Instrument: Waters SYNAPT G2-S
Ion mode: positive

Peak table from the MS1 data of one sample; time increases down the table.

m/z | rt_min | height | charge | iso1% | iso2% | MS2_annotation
195.113 | 1.98 | 2.4e4 | - | - | - |
314.159 | 1.98 | 1.4e4 | - | - | - |
126.091 | 1.98 | 1.2e4 | - | - | - |
129.055 | 1.98 | 9.0e3 | - | - | - |
132.045 | 1.98 | 9.0e3 | - | - | - |
307.126 | 1.98 | 7.4e3 | - | - | - |
248.131 | 1.98 | 7.1e3 | - | - | - |
130.050 | 1.98 | 6.9e3 | - | - | - |
269.111 | 1.98 | 6.1e3 | - | - | - |
229.118 | 1.98 | 5.7e3 | - | - | - |
267.133 | 1.98 | 5.1e3 | - | - | - |
156.077 | 1.98 | 4.8e3 | - | - | - |
122.025 | 1.98 | 4.8e3 | - | - | - |
277.117 | 1.98 | 4.7e3 | - | - | - |
229.068 | 1.98 | 4.7e3 | - | - | - |
238.107 | 1.98 | 4.6e3 | - | - | - |
213.123 | 1.98 | 4.6e3 | - | - | - |
157.084 | 1.98 | 4.5e3 | - | - | - |
224.128 | 1.98 | 3.5e3 | - | - | - |
250.109 | 1.98 | 3.5e3 | - | - | - |
213.074 | 1.98 | 3.1e3 | - | - | - |
299.109 | 1.98 | 2.4e3 | - | - | - |
163.061 | 1.98 | 2.4e3 | - | - | - |
222.113 | 1.98 | 2.4e3 | - | - | - |
155.070 | 1.98 | 2.3e3 | - | - | - |
339.094 | 1.98 | 2.1e3 | - | - | - |
154.086 | 1.98 | 2.0e3 | - | - | - |
215.139 | 1.98 | 1.8e3 | - | - | - |
338.088 | 1.98 | 1.8e3 | - | - | - |
188.071 | 2.04 | 5.7e5 | - | - | - |
146.060 | 2.04 | 2.6e5 | - | - | - |
316.175 | 2.04 | 9.2e4 | - | - | - |
144.081 | 2.04 | 8.2e4 | - | - | - |
118.065 | 2.04 | 7.3e4 | - | - | - |
151.039 | 2.04 | 5.0e4 | - | - | - |
399.125 | 2.04 | 3.8e4 | - | - | - |
205.097 | 2.04 | 3.6e4 | - | - | - |
170.060 | 2.04 | 3.2e4 | - | - | - |
132.102 | 2.04 | 2.7e4 | - | - | - |
304.150 | 2.04 | 2.4e4 | - | - | - |
243.048 | 2.04 | 2.0e4 | - | - | - |
302.196 | 2.04 | 1.7e4 | - | - | - |
132.081 | 2.04 | 1.6e4 | - | - | - |
281.149 | 2.04 | 1.2e4 | - | - | - |
344.207 | 2.04 | 1.2e4 | - | - | - |
196.095 | 2.04 | 1.2e4 | - | - | - |
286.140 | 2.04 | 7.8e3 | - | - | - |
162.055 | 2.04 | 7.8e3 | - | - | - |
197.092 | 2.04 | 7.3e3 | - | - | - |
160.076 | 2.04 | 6.0e3 | - | - | - |
123.044 | 2.04 | 5.5e3 | - | - | - |
255.084 | 2.04 | 5.0e3 | - | - | - |
198.112 | 2.04 | 4.7e3 | - | - | - |
258.077 | 2.04 | 4.6e3 | - | - | - |
211.108 | 2.04 | 3.9e3 | - | - | - |
215.089 | 2.04 | 3.9e3 | - | - | - |
218.081 | 2.04 | 3.6e3 | - | - | - |
194.081 | 2.04 | 3.6e3 | - | - | - |
326.160 | 2.04 | 3.2e3 | - | - | - |
167.070 | 2.04 | 3.0e3 | - | - | - |
108.045 | 2.04 | 2.9e3 | - | - | - |
243.085 | 2.04 | 2.8e3 | - | - | - |
253.068 | 2.04 | 2.6e3 | - | - | - |
133.102 | 2.04 | 2.6e3 | - | - | - |
341.120 | 2.04 | 2.5e3 | - | - | - |
234.113 | 2.04 | 2.2e3 | - | - | - |
125.060 | 2.04 | 2.1e3 | - | - | - |
216.102 | 2.04 | 2.0e3 | - | - | - |
141.056 | 2.04 | 2.0e3 | - | - | - |
185.080 | 2.12 | 3.3e4 | - | - | - |
166.086 | 2.12 | 3.1e4 | - | - | - |
288.180 | 2.12 | 2.0e4 | - | - | - |
211.058 | 2.12 | 1.6e4 | - | - | - |
235.108 | 2.12 | 1.4e4 | - | - | - |
127.039 | 2.12 | 1.3e4 | - | - | - |
210.113 | 2.12 | 1.3e4 | - | - | - |
147.044 | 2.12 | 1.1e4 | - | - | - |
319.136 | 2.12 | 9.9e3 | - | - | - |
395.094 | 2.12 | 9.8e3 | - | - | - |
209.128 | 2.12 | 9.4e3 | - | - | - |
165.055 | 2.12 | 9.1e3 | - | - | - |
137.060 | 2.12 | 8.2e3 | - | - | - |
263.139 | 2.12 | 6.5e3 | - | - | - |
180.064 | 2.12 | 6.0e3 | - | - | - |
273.095 | 2.12 | 5.3e3 | - | - | - |
278.102 | 2.12 | 5.0e3 | - | - | - |
327.140 | 2.12 | 4.8e3 | - | - | - |
183.113 | 2.12 | 3.8e3 | - | - | - |
153.055 | 2.12 | 3.7e3 | - | - | - |
232.097 | 2.12 | 3.2e3 | - | - | - |
279.097 | 2.12 | 2.7e3 | - | - | - |
206.082 | 2.12 | 2.6e3 | - | - | - |
246.112 | 2.12 | 2.4e3 | - | - | - |
249.123 | 2.12 | 2.3e3 | - | - | - |
204.066 | 2.12 | 2.2e3 | - | - | - |
186.054 | 2.12 | 2.0e3 | - | - | - |
202.086 | 2.12 | 2.0e3 | - | - | - |
276.085 | 2.12 | 1.9e3 | - | - | - |
441.173 | 2.12 | 1.9e3 | - | - | - |
425.143 | 2.12 | 1.8e3 | - | - | - |
163.039 | 2.12 | 1.8e3 | - | - | - |
176.071 | 2.18 | 1.9e4 | - | - | - |
197.128 | 2.18 | 1.9e4 | - | - | - |
272.093 | 2.18 | 1.6e4 | - | - | - |
217.097 | 2.18 | 1.5e4 | - | - | - |
164.071 | 2.18 | 1.4e4 | - | - | - |
239.089 | 2.18 | 9.2e3 | - | - | - |
252.085 | 2.18 | 7.0e3 | - | - | - |
195.064 | 2.18 | 5.2e3 | - | - | - |
211.094 | 2.18 | 4.5e3 | - | - | - |
379.099 | 2.18 | 3.9e3 | - | - | - |
208.097 | 2.18 | 3.8e3 | - | - | - |
274.109 | 2.18 | 3.8e3 | - | - | - |
156.102 | 2.18 | 3.1e3 | - | - | - |
179.070 | 2.18 | 2.7e3 | - | - | - |
207.100 | 2.18 | 2.7e3 | - | - | - |
403.156 | 2.18 | 2.4e3 | - | - | - |
219.063 | 2.18 | 2.2e3 | - | - | - |
320.152 | 2.18 | 2.0e3 | - | - | - |
218.118 | 2.18 | 1.8e3 | - | - | - |
255.102 | 2.26 | 2.5e4 | - | - | - |
385.146 | 2.26 | 2.2e4 | 1 | 17 | - |
263.102 | 2.26 | 1.4e4 | - | - | - |
229.155 | 2.26 | 1.3e4 | - | - | - |
225.073 | 2.26 | 1.2e4 | - | - | - |
304.212 | 2.26 | 8.4e3 | - | - | - |
225.124 | 2.26 | 8.4e3 | - | - | - |
237.074 | 2.26 | 5.7e3 | - | - | - |
311.146 | 2.26 | 4.0e3 | - | - | - |
227.090 | 2.26 | 4.0e3 | - | - | - |
325.126 | 2.26 | 3.4e3 | - | - | - |
227.126 | 2.26 | 3.2e3 | - | - | - |
339.105 | 2.26 | 2.7e3 | - | - | - |
393.079 | 2.26 | 2.6e3 | - | - | - |
235.058 | 2.26 | 2.6e3 | - | - | - |
197.079 | 2.26 | 2.6e3 | - | - | - |
230.118 | 2.26 | 2.3e3 | - | - | - |
163.076 | 2.26 | 2.2e3 | - | - | - |
320.114 | 2.26 | 2.0e3 | - | - | - |
121.065 | 2.26 | 1.8e3 | - | - | - |
359.132 | 2.26 | 1.7e3 | - | - | - |
130.050 | 2.32 | 1.5e5 | - | - | - |
265.118 | 2.32 | 1.3e5 | - | - | - | C13H16N2O4 [M+H]+
243.134 | 2.32 | 7.5e4 | - | - | - |
330.191 | 2.32 | 3.5e4 | - | - | - |
248.092 | 2.32 | 2.9e4 | - | - | - |
220.061 | 2.32 | 2.2e4 | - | - | - |
129.066 | 2.32 | 2.1e4 | - | - | - |
136.076 | 2.32 | 2.1e4 | - | - | - |
247.108 | 2.32 | 1.7e4 | - | - | - |
147.077 | 2.32 | 1.6e4 | - | - | - |
226.107 | 2.32 | 1.4e4 | - | - | - |
207.065 | 2.32 | 8.2e3 | - | - | - |
219.113 | 2.32 | 6.2e3 | - | - | - |
401.140 | 2.32 | 6.1e3 | - | - | - |
158.060 | 2.32 | 5.3e3 | - | - | - |
174.055 | 2.32 | 5.2e3 | - | - | - |
383.130 | 2.32 | 4.2e3 | - | - | - |
134.060 | 2.32 | 4.2e3 | - | - | - |
149.060 | 2.32 | 2.6e3 | - | - | - |
151.075 | 2.32 | 2.3e3 | - | - | - |
214.087 | 2.32 | 2.0e3 | - | - | - |
287.100 | 2.40 | 3.6e5 | - | - | - |
177.055 | 2.40 | 2.3e4 | 1 | 10 | - |
209.115 | 2.40 | 1.8e4 | - | - | - |
397.110 | 2.40 | 1.4e4 | 1 | 21 | - |
215.126 | 2.40 | 1.3e4 | - | - | - |
340.175 | 2.40 | 1.1e4 | - | - | - |
145.029 | 2.40 | 1.1e4 | - | - | - |
309.082 | 2.40 | 8.9e3 | - | - | - |
300.180 | 2.40 | 6.2e3 | - | - | - |
293.099 | 2.40 | 6.0e3 | - | - | - |
204.102 | 2.40 | 4.5e3 | - | - | - |
220.097 | 2.40 | 4.3e3 | - | - | - |
285.125 | 2.40 | 3.7e3 | - | - | - |
117.034 | 2.40 | 2.9e3 | - | - | - |
304.076 | 2.40 | 2.1e3 | - | - | - |
229.105 | 2.45 | 2.6e4 | 1 | 9 | 11 |
164.071 | 2.45 | 1.4e4 | - | - | - |
147.044 | 2.45 | 1.1e4 | - | - | - |
105.070 | 2.45 | 9.5e3 | - | - | - |
221.079 | 2.45 | 6.3e3 | - | - | - |
246.074 | 2.45 | 4.8e3 | - | - | - |
342.191 | 2.45 | 4.3e3 | - | - | - |
423.161 | 2.45 | 4.2e3 | - | - | - |
326.196 | 2.45 | 4.1e3 | - | - | - |
381.114 | 2.45 | 4.0e3 | - | - | - |
385.110 | 2.45 | 3.1e3 | - | - | - |
251.088 | 2.45 | 2.6e3 | - | - | - |
247.130 | 2.45 | 2.0e3 | - | - | - |
182.058 | 2.45 | 1.8e3 | - | - | - |
162.055 | 2.51 | 5.8e4 | - | - | - |
146.060 | 2.51 | 3.0e4 | - | - | - |
283.115 | 2.51 | 1.9e4 | - | - | - |
425.178 | 2.51 | 8.2e3 | - | - | - |
152.071 | 2.51 | 5.0e3 | - | - | - |
350.087 | 2.51 | 2.3e3 | - | - | - |
191.143 | 2.51 | 2.1e3 | - | - | - |
311.183 | 2.51 | 1.9e3 | - | - | - |
302.196 | 2.59 | 5.7e4 | 1 | 15 | - |
239.089 | 2.59 | 1.1e4 | - | - | - |
328.176 | 2.59 | 9.8e3 | - | - | - |
316.212 | 2.59 | 5.9e3 | - | - | - |
269.136 | 2.59 | 2.4e3 | - | - | - |
225.110 | 2.65 | 1.3e5 | - | - | - |
149.096 | 2.65 | 6.8e3 | - | - | - |
369.151 | 2.65 | 6.1e3 | - | - | - |
267.131 | 2.65 | 4.9e3 | - | - | - |
195.063 | 2.65 | 4.1e3 | - | - | - |
209.129 | 2.65 | 3.7e3 | - | - | - |
135.044 | 2.65 | 2.8e3 | - | - | - |
107.086 | 2.65 | 2.4e3 | - | - | - |
307.115 | 2.65 | 2.0e3 | - | - | - |
148.039 | 2.65 | 1.9e3 | - | - | - |
121.101 | 2.65 | 1.8e3 | - | - | - |
288.084 | 2.73 | 3.5e4 | - | - | - |
211.144 | 2.73 | 2.5e4 | - | - | - |
374.084 | 2.73 | 9.8e3 | - | - | - |
193.050 | 2.73 | 8.6e3 | - | - | - |
266.102 | 2.73 | 5.9e3 | - | - | - |
119.086 | 2.73 | 2.9e3 | - | - | - |
137.096 | 2.73 | 2.8e3 | - | - | - |
263.089 | 2.73 | 2.7e3 | - | - | - |
329.214 | 2.73 | 1.9e3 | - | - | - |
167.107 | 2.79 | 5.1e3 | - | - | - |
330.227 | 2.79 | 4.3e3 | - | - | - |
365.120 | 2.79 | 3.1e3 | - | - | - |
260.090 | 2.79 | 2.9e3 | - | - | - |
451.193 | 2.79 | 2.0e3 | - | - | - |
180.139 | 2.79 | 1.8e3 | - | - | - |
206.080 | 2.87 | 1.2e4 | - | - | - |
109.065 | 2.87 | 7.0e3 | - | - | - |
148.076 | 2.87 | 5.8e3 | - | - | - |
193.086 | 2.87 | 4.9e3 | - | - | - |
151.076 | 2.87 | 4.4e3 | - | - | - |
191.070 | 2.93 | 7.4e3 | - | - | - |
249.110 | 2.93 | 6.0e3 | - | - | - |
265.105 | 2.93 | 4.7e3 | - | - | - |
207.138 | 2.93 | 3.7e3 | - | - | - |
307.115 | 2.93 | 2.5e3 | - | - | - |
247.131 | 2.93 | 2.1e3 | - | - | - |
344.207 | 2.99 | 5.3e4 | 1 | 18 | - |
397.110 | 2.99 | 9.6e3 | - | - | - |
279.132 | 2.99 | 8.9e3 | - | - | - |
257.150 | 2.99 | 7.8e3 | - | - | - |
235.095 | 2.99 | 2.7e3 | - | - | - |
274.106 | 2.99 | 1.9e3 | - | - | - |
164.071 | 3.07 | 1.2e5 | 1 | 8 | - |
193.050 | 3.07 | 1.6e4 | - | - | - |
321.149 | 3.07 | 1.3e4 | - | - | - |
239.089 | 3.07 | 1.1e4 | - | - | - |
399.126 | 3.07 | 1.1e4 | - | - | - |
177.055 | 3.07 | 1.1e4 | - | - | - |
221.079 | 3.07 | 6.2e3 | - | - | - |
146.061 | 3.07 | 5.8e3 | - | - | - |
223.094 | 3.07 | 5.5e3 | - | - | - |
147.045 | 3.07 | 4.8e3 | - | - | - |
136.076 | 3.07 | 4.2e3 | - | - | - |
227.126 | 3.07 | 4.0e3 | - | - | - |
255.118 | 3.07 | 2.3e3 | - | - | - |
107.049 | 3.07 | 2.0e3 | - | - | - |
319.132 | 3.07 | 1.8e3 | - | - | - |
316.212 | 3.13 | 1.0e4 | - | - | - |
209.079 | 3.13 | 9.6e3 | - | - | - |
123.081 | 3.13 | 8.9e3 | - | - | - |
151.076 | 3.13 | 6.0e3 | - | - | - |
120.081 | 3.13 | 5.9e3 | - | - | - |
230.079 | 3.13 | 4.4e3 | - | - | - |
207.101 | 3.13 | 2.0e3 | - | - | - |
152.071 | 3.20 | 4.6e4 | - | - | - | C8H10NO2+
134.060 | 3.20 | 1.1e4 | - | - | - |
267.121 | 3.20 | 6.0e3 | - | - | - |
291.131 | 3.20 | 2.8e3 | - | - | - |
179.107 | 3.20 | 2.5e3 | - | - | - |
191.106 | 3.20 | 2.4e3 | - | - | - |
209.116 | 3.20 | 2.4e3 | - | - | - |
323.157 | 3.20 | 2.3e3 | - | - | - |
140.069 | 3.20 | 2.0e3 | - | - | - |
302.141 | 3.20 | 2.0e3 | - | - | - |
191.070 | 3.26 | 3.2e4 | - | - | - | C11H11O3+
260.090 | 3.26 | 5.5e3 | - | - | - |
235.058 | 3.26 | 3.9e3 | - | - | - |
163.076 | 3.26 | 3.5e3 | - | - | - |
169.122 | 3.34 | 5.1e3 | - | - | - |
346.222 | 3.34 | 4.9e3 | - | - | - |
206.081 | 3.34 | 4.0e3 | - | - | - |
188.071 | 3.34 | 3.2e3 | - | - | - |
130.065 | 3.34 | 2.3e3 | - | - | - |
345.152 | 3.40 | 1.3e4 | - | - | - |
272.186 | 3.40 | 9.9e3 | - | - | - |
273.167 | 3.40 | 6.2e3 | - | - | - |
287.147 | 3.46 | 1.6e4 | 1 | 14 | - |
284.185 | 3.46 | 8.9e3 | 1 | 17 | - |
235.131 | 3.46 | 3.3e3 | - | - | - |
462.232 | 3.46 | 2.7e3 | 1 | 27 | - |
229.142 | 3.46 | 2.0e3 | - | - | - |
277.105 | 3.46 | 1.9e3 | - | - | - |
195.138 | 3.46 | 1.8e3 | - | - | - |
235.169 | 3.54 | 2.6e4 | - | - | - |
221.079 | 3.54 | 2.3e4 | - | - | - |
181.086 | 3.54 | 1.6e4 | - | - | - |
275.162 | 3.54 | 1.5e4 | - | - | - |
253.180 | 3.54 | 1.3e4 | - | - | - |
135.081 | 3.54 | 9.8e3 | - | - | - |
177.128 | 3.54 | 7.0e3 | - | - | - |
237.044 | 3.54 | 6.4e3 | - | - | - |
135.045 | 3.54 | 3.8e3 | - | - | - |
217.159 | 3.54 | 3.3e3 | - | - | - |
163.075 | 3.54 | 3.2e3 | - | - | - |
309.128 | 3.54 | 1.9e3 | - | - | - |
107.050 | 3.54 | 1.8e3 | - | - | - |
346.222 | 3.59 | 2.4e4 | 1 | 17 | - |
249.147 | 3.59 | 2.4e3 | - | - | - |
269.136 | 3.59 | 2.4e3 | - | - | - |
118.065 | 3.67 | 1.7e4 | - | - | - |
332.243 | 3.67 | 1.7e4 | 1 | 20 | - |
219.100 | 3.67 | 8.7e3 | - | - | - |
162.055 | 3.67 | 7.2e3 | - | - | - |
130.050 | 3.67 | 4.9e3 | - | - | - |
129.067 | 3.67 | 3.3e3 | - | - | - |
303.129 | 3.67 | 3.1e3 | - | - | - |
179.107 | 3.67 | 2.6e3 | - | - | - |
385.146 | 3.73 | 6.3e3 | - | - | - |
255.121 | 3.73 | 5.0e3 | - | - | - |
205.085 | 3.73 | 2.1e3 | - | - | - |
316.212 | 3.73 | 2.0e3 | - | - | - |
148.076 | 3.73 | 1.8e3 | - | - | - |
302.196 | 3.81 | 1.5e4 | - | - | - |
130.065 | 3.81 | 7.4e3 | - | - | - |
267.121 | 3.81 | 5.4e3 | - | - | - |
328.211 | 3.81 | 2.2e3 | - | - | - |
358.222 | 3.87 | 3.7e3 | - | - | - |
274.201 | 3.87 | 2.9e3 | - | - | - |
131.050 | 3.92 | 1.2e5 | - | - | - |
103.054 | 3.92 | 7.1e4 | - | - | - |
118.065 | 3.92 | 8.5e3 | - | - | - |
383.131 | 3.92 | 7.0e3 | - | - | - |
269.136 | 3.92 | 5.1e3 | - | - | - |
263.089 | 3.92 | 2.4e3 | - | - | - |
313.161 | 3.92 | 2.0e3 | - | - | - |
483.146 | 4.00 | 8.6e3 | 1 | 22 | 5 |
185.115 | 4.00 | 6.1e3 | - | - | - |
481.131 | 4.00 | 3.0e3 | - | - | - |
251.126 | 4.00 | 2.6e3 | - | - | - |
425.142 | 4.06 | 4.5e3 | - | - | - |
199.181 | 4.06 | 2.3e3 | - | - | - |
160.991 | 4.14 | 4.0e4 | - | - | - |
369.151 | 4.14 | 1.5e4 | 1 | 17 | - |
275.162 | 4.14 | 7.6e3 | - | - | - |
217.990 | 4.14 | 5.7e3 | - | - | - |
202.017 | 4.14 | 5.2e3 | - | - | - |
391.134 | 4.14 | 4.3e3 | - | - | - |
221.961 | 4.14 | 3.7e3 | 1 | 11 | - |
235.169 | 4.14 | 3.1e3 | 1 | 22 | - |
193.966 | 4.14 | 3.1e3 | - | - | - |
305.008 | 4.14 | 3.0e3 | - | - | - |
207.982 | 4.14 | 2.7e3 | - | - | - |
217.159 | 4.14 | 2.3e3 | - | - | - |
174.000 | 4.14 | 2.3e3 | - | - | - |
231.102 | 4.14 | 1.9e3 | - | - | - |
301.118 | 4.14 | 1.8e3 | - | - | - |
265.105 | 4.20 | 6.3e3 | 1 | 14 | - |
271.943 | 4.20 | 2.3e3 | - | - | - |
233.076 | 4.20 | 2.3e3 | - | - | - |
235.095 | 4.20 | 1.9e3 | - | - | - |
333.130 | 4.28 | 3.9e3 | - | - | - |
211.094 | 4.28 | 2.9e3 | - | - | - |
227.059 | 4.28 | 2.9e3 | - | - | - |
130.065 | 4.39 | 4.1e4 | - | - | - | C9H8N+
176.071 | 4.39 | 9.6e3 | - | - | - |
325.181 | 4.39 | 2.5e3 | - | - | - |
293.147 | 4.47 | 1.7e5 | 1 | 11 | 2 |
271.165 | 4.47 | 8.4e4 | - | - | - |
130.050 | 4.47 | 1.7e4 | - | - | - |
315.129 | 4.47 | 1.5e4 | - | - | - |
129.066 | 4.47 | 9.2e3 | - | - | - |
328.212 | 4.47 | 8.6e3 | - | - | - |
125.096 | 4.47 | 7.2e3 | - | - | - |
309.117 | 4.47 | 6.6e3 | - | - | - |
267.120 | 4.47 | 4.9e3 | - | - | - |
253.155 | 4.47 | 2.9e3 | - | - | - |
265.122 | 4.47 | 2.9e3 | - | - | - |
369.152 | 4.53 | 1.7e4 | - | - | - |
163.075 | 4.53 | 2.0e3 | - | - | - |
269.136 | 4.61 | 2.4e4 | - | - | - |
429.172 | 4.61 | 1.2e4 | 1 | 18 | - |
199.094 | 4.61 | 6.4e3 | - | - | - |
147.117 | 4.61 | 4.4e3 | - | - | - |
221.078 | 4.61 | 2.6e3 | - | - | - |
211.133 | 4.61 | 2.5e3 | - | - | - |
175.112 | 4.61 | 2.4e3 | - | - | - |
193.123 | 4.61 | 2.4e3 | - | - | - |
197.081 | 4.61 | 2.2e3 | - | - | - |
327.167 | 4.67 | 1.8e3 | - | - | - |
285.185 | 4.74 | 3.2e4 | - | - | - | C19H25O2+
330.228 | 4.74 | 5.0e3 | - | - | - |
430.148 | 4.74 | 4.4e3 | - | - | - |
369.151 | 4.80 | 1.9e4 | - | - | - |
471.212 | 4.80 | 4.0e3 | - | - | - |
333.131 | 4.80 | 3.2e3 | - | - | - |
